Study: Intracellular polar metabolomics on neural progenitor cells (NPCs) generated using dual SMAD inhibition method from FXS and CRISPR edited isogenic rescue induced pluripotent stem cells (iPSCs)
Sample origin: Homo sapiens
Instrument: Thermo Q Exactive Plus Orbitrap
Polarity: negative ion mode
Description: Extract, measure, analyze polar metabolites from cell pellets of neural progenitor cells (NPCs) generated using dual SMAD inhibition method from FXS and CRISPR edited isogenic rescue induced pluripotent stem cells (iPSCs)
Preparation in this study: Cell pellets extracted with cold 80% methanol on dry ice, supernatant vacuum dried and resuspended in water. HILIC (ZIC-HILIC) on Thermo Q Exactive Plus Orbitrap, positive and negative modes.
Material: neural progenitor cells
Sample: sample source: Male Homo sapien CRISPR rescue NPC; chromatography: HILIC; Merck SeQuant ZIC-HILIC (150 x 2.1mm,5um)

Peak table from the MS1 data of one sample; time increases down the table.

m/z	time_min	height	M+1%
124.050	8.90	3.0e5	-
194.012	8.90	2.5e5	-
94.003	8.90	1.9e5	-
119.024	8.90	1.7e5	-
89.036	8.90	1.3e5	-
334.126	8.90	1.3e5	12
126.055	8.90	1.2e5	-
111.055	8.90	1.1e5	-
76.003	8.90	1.0e5	-
212.056	8.90	9.1e4	-
72.008	8.90	7.9e4	-
115.014	8.90	7.5e4	-
337.078	8.90	7.1e4	-
132.036	8.92	1.7e5	-
300.049	8.92	1.5e5	10
305.996	8.92	8.9e4	-
217.083	8.92	8.7e4	-
132.042	8.92	7.1e4	-
96.044	8.92	6.6e4	-
161.008	8.95	2.7e5	-
140.071	8.95	1.4e5	-
118.050	8.95	9.0e4	-
120.995	8.95	8.7e4	-
171.006	8.97	2.8e5	-
103.998	8.97	1.2e5	-
132.037	8.97	1.0e5	-
383.973	8.98	1.3e5	15
145.061	9.00	5.6e5	-
192.087	9.00	5.2e5	-
131.044	9.00	9.5e4	-
180.033	9.00	8.2e4	-
226.996	9.00	8.2e4	-
170.081	9.00	7.0e4	-
308.099	9.00	2.9e5	14
195.050	9.02	2.2e5	-
190.017	9.02	1.8e5	-
100.984	9.02	1.1e5	-
154.061	9.02	9.1e4	-
209.934	9.02	8.5e4	-
178.072	9.02	7.4e4	-
